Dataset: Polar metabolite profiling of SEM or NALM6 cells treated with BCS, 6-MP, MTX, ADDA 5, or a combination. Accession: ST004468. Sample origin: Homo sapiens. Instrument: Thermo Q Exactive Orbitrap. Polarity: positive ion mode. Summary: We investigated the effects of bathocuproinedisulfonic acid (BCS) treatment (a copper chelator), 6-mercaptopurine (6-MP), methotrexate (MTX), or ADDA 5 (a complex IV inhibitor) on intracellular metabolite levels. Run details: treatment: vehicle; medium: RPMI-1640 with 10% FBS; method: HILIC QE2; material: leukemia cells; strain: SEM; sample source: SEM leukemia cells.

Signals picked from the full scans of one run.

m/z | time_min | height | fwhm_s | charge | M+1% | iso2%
138.079 | 2.45 | 7.4e5 | 15 | - | - | -
211.045 | 2.45 | 3.9e5 | 23 | - | - | -
818.638 | 2.45 | 3.0e5 | 9 | - | - | -
310.111 | 2.45 | 2.7e5 | 120 | - | - | -
277.043 | 2.45 | 2.3e5 | 16 | - | - | -
462.966 | 2.45 | 2.3e5 | 13 | - | - | -
249.087 | 2.47 | 1.1e6 | 16 | - | - | -
446.992 | 2.47 | 8.2e5 | 16 | - | - | -
370.046 | 2.47 | 5.4e5 | 9 | - | - | -
311.087 | 2.47 | 3.9e5 | 20 | - | - | -
181.097 | 2.47 | 2.8e5 | 16 | - | - | -
238.119 | 2.47 | 2.6e5 | 60 | - | - | -
227.175 | 2.47 | 2.2e5 | 16 | - | - | -
412.129 | 2.50 | 1.2e6 | 13 | - | - | -
171.113 | 2.50 | 1.1e6 | 96 | - | - | -
139.087 | 2.50 | 5.9e5 | 12 | - | - | -
210.069 | 2.50 | 5.2e5 | 12 | - | - | -
206.093 | 2.50 | 4.0e5 | 37 | - | - | -
195.040 | 2.50 | 3.1e5 | 10 | - | - | -
199.097 | 2.50 | 3.1e5 | 9 | - | - | -
435.108 | 2.50 | 2.7e5 | 12 | - | - | -
109.076 | 2.50 | 2.6e5 | 38 | - | - | -
192.082 | 2.50 | 2.4e5 | 13 | - | - | -
664.457 | 2.50 | 2.1e5 | 56 | - | - | -
193.078 | 2.52 | 8.6e5 | 16 | - | - | -
221.056 | 2.52 | 8.0e5 | 22 | - | - | -
340.144 | 2.52 | 8.0e5 | 9 | - | - | -
300.071 | 2.52 | 6.2e5 | 15 | - | - | -
239.085 | 2.52 | 5.9e5 | 34 | - | - | -
150.068 | 2.52 | 5.7e5 | 18 | - | - | -
213.099 | 2.52 | 3.1e5 | 44 | - | - | -
421.335 | 2.52 | 2.5e5 | 89 | - | - | -
234.077 | 2.52 | 2.2e5 | 47 | - | - | -
89.842 | 2.52 | 2.2e5 | 9 | - | - | -
133.079 | 2.52 | 1.8e5 | 25 | - | - | -
221.092 | 2.55 | 1.1e6 | 15 | - | - | -
208.108 | 2.55 | 8.9e5 | 22 | - | - | -
226.082 | 2.55 | 6.0e5 | 13 | - | - | -
267.097 | 2.55 | 5.5e5 | 28 | - | - | -
107.060 | 2.55 | 4.6e5 | 19 | - | - | -
214.107 | 2.55 | 3.8e5 | 10 | - | - | -
150.055 | 2.55 | 2.5e5 | 10 | - | - | -
192.077 | 2.55 | 2.3e5 | 32 | - | - | -
127.087 | 2.57 | 8.7e5 | 13 | - | - | -
181.026 | 2.57 | 4.6e5 | 10 | - | - | -
160.076 | 2.57 | 3.7e5 | 10 | - | - | -
149.077 | 2.57 | 3.6e5 | 13 | - | - | -
368.081 | 2.57 | 3.6e5 | 31 | - | - | -
242.085 | 2.57 | 2.5e5 | 19 | - | - | -
88.022 | 2.57 | 2.1e5 | 10 | - | - | -
799.637 | 2.57 | 2.1e5 | 21 | - | - | -
198.095 | 2.60 | 5.2e5 | 26 | - | - | -
289.129 | 2.60 | 2.3e5 | 19 | - | - | -
221.075 | 2.60 | 1.8e5 | 7 | - | - | -
271.055 | 2.62 | 5.4e5 | 16 | - | - | -
138.091 | 2.62 | 3.9e5 | 15 | - | - | -
352.114 | 2.62 | 3.1e5 | 43 | - | - | -
261.048 | 2.62 | 3.1e5 | 26 | - | - | -
356.036 | 2.62 | 2.8e5 | 18 | - | - | -
178.159 | 2.62 | 2.4e5 | 88 | - | - | -
325.092 | 2.62 | 2.2e5 | 32 | - | - | -
308.124 | 2.62 | 2.0e5 | 24 | - | - | -
265.082 | 2.62 | 1.8e5 | 29 | - | - | -
208.016 | 2.65 | 3.9e5 | 19 | - | - | -
421.135 | 2.65 | 3.8e5 | 53 | - | - | -
450.096 | 2.65 | 3.6e5 | 35 | - | - | -
194.081 | 2.65 | 2.8e5 | 18 | - | - | -
393.069 | 2.65 | 2.3e5 | 10 | - | - | -
213.160 | 2.65 | 2.2e5 | 22 | - | - | -
220.108 | 2.65 | 2.1e5 | 29 | - | - | -
782.601 | 2.65 | 1.6e5 | 15 | - | - | -
337.103 | 2.67 | 6.3e5 | 50 | - | - | -
168.123 | 2.67 | 5.0e5 | 13 | - | - | -
227.103 | 2.67 | 4.3e5 | 66 | - | - | -
223.071 | 2.67 | 2.5e5 | 40 | - | - | -
211.169 | 2.67 | 1.7e5 | 9 | - | - | -
322.103 | 2.69 | 6.7e5 | 51 | - | - | -
110.024 | 2.69 | 5.9e5 | 16 | - | - | -
189.113 | 2.69 | 4.5e5 | 16 | - | - | -
179.064 | 2.69 | 2.9e5 | 69 | - | - | -
264.108 | 2.69 | 2.8e5 | 15 | - | - | -
100.076 | 2.69 | 2.4e5 | 22 | - | - | -
148.087 | 2.69 | 2.3e5 | 28 | - | - | -
127.050 | 2.69 | 2.1e5 | 13 | - | - | -
404.031 | 2.69 | 1.6e5 | 9 | - | - | -
352.085 | 2.72 | 8.0e5 | 31 | - | - | -
373.063 | 2.72 | 4.6e5 | 28 | - | - | -
89.060 | 2.72 | 4.5e5 | 18 | - | - | -
130.086 | 2.72 | 4.2e5 | 19 | - | - | -
343.077 | 2.72 | 2.0e5 | 32 | - | - | -
791.562 | 2.72 | 1.8e5 | 10 | - | - | -
191.164 | 2.72 | 1.8e5 | 9 | - | - | -
161.096 | 2.72 | 1.8e5 | 28 | - | - | -
478.091 | 2.74 | 6.1e5 | 37 | - | - | -
425.074 | 2.74 | 4.3e5 | 22 | - | - | -
389.060 | 2.74 | 2.9e5 | 26 | - | - | -
150.027 | 2.74 | 2.5e5 | 83 | - | - | -
163.148 | 2.74 | 1.5e5 | 10 | - | - | -
431.036 | 2.77 | 9.9e5 | 37 | - | - | -
298.097 | 2.77 | 6.4e5 | 15 | - | - | -
